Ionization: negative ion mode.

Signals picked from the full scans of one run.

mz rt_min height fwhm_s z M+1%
101.003 11.16 9.8e4 12 - -
330.047 11.16 9.0e4 4 - -
278.953 11.16 8.4e4 4 - -
353.044 11.16 7.2e4 6 - -
244.962 11.16 7.0e4 7 - -
422.005 11.18 1.3e5 24 - -
424.002 11.18 9.3e4 25 - -
422.968 11.18 6.4e4 12 - -
289.116 11.18 4.7e4 9 - -
402.996 11.19 5.0e5 16 1 14
157.012 11.19 3.8e5 51 - -
129.031 11.19 1.8e5 9 - -
310.989 11.19 1.5e5 4 - -
86.001 11.19 1.4e5 13 - -
424.051 11.19 9.2e4 24 - -
422.066 11.19 8.4e4 25 - -
423.120 11.19 6.9e4 4 - -
282.021 11.21 2.0e5 9 - -
177.029 11.21 1.5e5 6 - -
306.052 11.21 1.4e5 18 - -
161.026 11.21 1.3e5 27 - -
264.976 11.21 5.2e4 6 - -
423.256 11.24 3.3e5 12 - -
207.095 11.24 2.8e5 18 - -
421.998 11.24 2.1e5 25 - -
362.052 11.24 1.5e5 15 - -
713.506 11.24 1.4e5 21 - -
290.008 11.24 1.4e5 16 - -
422.259 11.24 8.6e4 12 - -
227.202 11.24 7.5e4 4 - -
501.000 11.24 6.6e4 4 - -
261.042 11.24 6.3e4 6 - -
238.979 11.24 5.9e4 9 - -
422.797 11.26 2.8e5 12 - -
527.066 11.26 2.0e5 16 - -
304.983 11.26 9.3e4 7 - -
516.959 11.26 8.4e4 18 - -
308.051 11.26 6.0e4 4 - -
350.042 11.28 3.3e5 43 - -
438.023 11.28 2.3e5 44 - -
422.051 11.28 1.9e5 23 - -
378.038 11.29 4.0e5 24 - -
319.044 11.29 3.2e5 16 1 8
104.035 11.29 2.6e5 18 - -
424.055 11.29 1.7e5 18 - -
452.994 11.29 1.6e5 39 - -
166.054 11.29 1.1e5 7 - -
199.171 11.29 1.0e5 9 - -
438.009 11.29 8.1e4 4 - -
244.971 11.29 6.3e4 3 - -
598.104 11.29 6.3e4 6 - -
381.049 11.29 5.9e4 4 - -
308.979 11.29 5.8e4 13 - -
280.057 11.29 5.5e4 10 - -
445.063 11.31 5.3e4 7 - -
176.020 11.31 4.0e5 13 - -
88.004 11.31 3.4e5 215 - -
89.006 11.31 1.7e5 7 - -
364.042 11.31 1.6e5 16 - -
381.039 11.31 8.4e4 9 - -
570.074 11.31 6.5e4 10 - -
422.253 11.31 6.5e4 18 - -
309.507 11.31 6.5e4 10 - -
536.068 11.31 6.4e4 9 - -
344.980 11.31 6.3e4 6 - -
422.927 11.31 6.0e4 9 - -
289.012 11.31 5.4e4 4 - -
100.041 11.34 1.9e5 99 - -
96.009 11.34 7.6e4 12 - -
392.028 11.34 7.5e4 10 - -
117.016 11.34 6.6e4 10 - -
220.179 11.34 6.0e4 8 - -
277.057 11.34 5.7e4 7 - -
570.965 11.34 5.5e4 4 - -
244.962 11.34 4.3e4 6 - -
459.002 11.36 3.1e5 35 - -
207.026 11.36 3.0e5 15 - -
422.791 11.36 2.7e5 17 - -
362.042 11.36 2.4e5 19 - -
423.248 11.36 2.4e5 10 - -
742.072 11.36 1.4e5 15 - -
130.051 11.36 1.4e5 10 - -
438.995 11.36 9.0e4 5 - -
449.034 11.36 8.4e4 11 - -
549.047 11.36 8.3e4 4 - -
421.796 11.36 7.7e4 18 - -
440.999 11.36 6.8e4 6 - -
307.028 11.36 6.7e4 7 - -
233.031 11.36 5.6e4 6 - -
422.977 11.39 1.0e5 6 - -
423.078 11.39 9.9e4 29 - -
82.030 11.39 8.3e4 7 - -
159.030 11.39 8.1e4 10 - -
704.006 11.39 7.9e4 7 - -
383.059 11.39 7.1e4 12 - -
250.145 11.39 6.9e4 6 - -
417.055 11.39 6.9e4 6 - -
385.009 11.39 6.3e4 15 - -
230.987 11.39 4.6e4 4 - -
425.081 11.40 2.4e5 12 - -
423.266 11.40 1.1e5 4 - -
465.090 11.40 9.0e4 33 - -
158.010 11.41 5.1e5 13 - -
88.041 11.41 4.2e5 13 - -
241.012 11.41 3.4e5 12 1 13
426.031 11.41 3.1e5 21 - -
157.026 11.41 1.9e5 12 - -
113.036 11.41 1.8e5 27 - -
197.018 11.41 1.3e5 12 - -
199.171 11.41 1.2e5 6 - -
259.023 11.41 9.1e4 10 - -
373.062 11.41 6.3e4 10 - -
232.041 11.41 5.7e4 4 - -
423.095 11.41 5.1e4 7 - -
405.029 11.41 5.1e4 9 - -
438.009 11.41 4.9e4 7 - -
281.249 11.41 4.8e4 4 - -
233.011 11.41 4.0e4 7 - -
405.041 11.43 3.0e5 11 1 18
114.020 11.43 2.9e5 24 - -
429.088 11.43 2.0e5 12 - -
176.034 11.43 1.8e5 13 - -
367.487 11.43 5.0e4 3 - -
348.058 11.43 4.3e4 18 - -
254.989 11.43 4.2e4 7 - -
426.085 11.43 4.1e4 6 - -
135.037 11.46 4.0e5 10 - -
326.974 11.46 1.0e5 9 - -
81.046 11.46 8.3e4 230 - -
534.995 11.46 7.7e4 24 - -
557.081 11.46 7.1e4 18 - -
157.051 11.46 6.9e4 7 - -
333.056 11.46 6.7e4 10 - -
556.981 11.46 6.5e4 25 - -
233.155 11.46 6.1e4 9 - -
309.047 11.46 5.5e4 7 - -
467.046 11.46 4.6e4 15 - -
328.938 11.46 4.3e4 6 - -
483.043 11.46 4.0e4 10 - -
116.035 11.48 1.0e5 392 - -
432.092 11.48 8.3e4 13 - -
171.103 11.48 8.0e4 7 - -
387.016 11.48 6.2e4 26 - -
422.933 11.48 5.2e4 6 - -
394.978 11.48 4.8e4 3 - -
676.093 11.48 4.4e4 10 - -
105.509 11.48 4.0e4 6 - -
341.074 11.51 2.3e5 12 1 12
184.986 11.51 2.0e5 16 - -
285.073 11.51 1.9e5 13 1 9
84.009 11.51 1.3e5 63 - -
188.982 11.51 1.2e5 53 - -
138.020 11.51 1.1e5 300 - -
437.007 11.51 1.1e5 20 - -
511.106 11.51 1.0e5 6 - -
468.066 11.51 9.9e4 9 - -
388.967 11.51 6.6e4 4 - -
122.025 11.51 6.4e4 7 - -
349.055 11.51 5.4e4 12 - -
230.987 11.51 5.1e4 4 - -
230.000 11.51 4.8e4 7 - -
344.980 11.51 4.7e4 6 - -
275.089 11.53 4.7e4 11 - -
138.038 11.53 8.3e4 12 - -
439.023 11.53 6.7e4 30 - -
74.001 11.53 6.2e4 9 - -
353.044 11.53 5.8e4 21 - -
362.997 11.53 4.8e4 4 - -
129.092 11.53 4.4e4 6 - -
277.145 11.53 4.4e4 7 - -
309.993 11.53 4.3e4 6 - -
123.056 11.53 4.0e4 6 - -
445.005 11.56 1.2e5 18 - -
533.087 11.56 1.0e5 12 - -
78.959 11.56 8.8e4 7 - -
118.023 11.56 5.9e4 18 - -
683.000 11.56 5.8e4 27 - -
563.036 11.56 4.3e4 4 - -
135.011 11.56 4.0e4 6 - -
71.014 11.58 3.2e5 6 - -
402.012 11.58 1.8e5 14 - -
207.005 11.58 1.2e5 18 - -
171.139 11.58 1.1e5 25 - -
125.025 11.58 4.6e4 89 - -
422.800 11.61 9.4e4 18 - -
135.013 11.61 8.4e4 9 - -
112.999 11.61 7.5e4 353 - -
441.070 11.61 6.2e4 18 - -
90.028 11.61 5.5e4 8 - -
381.009 11.61 5.3e4 12 - -
109.041 11.61 5.2e4 18 - -
235.046 11.61 4.4e4 12 - -
368.978 11.63 4.5e4 8 - -
334.011 11.63 3.4e5 12 - -
120.002 11.63 7.5e4 12 - -
149.010 11.63 6.4e4 21 - -
119.035 11.63 5.8e4 26 - -
295.031 11.63 5.3e4 9 - -
100.012 11.63 4.6e4 131 - -
238.008 11.63 4.1e4 11 - -
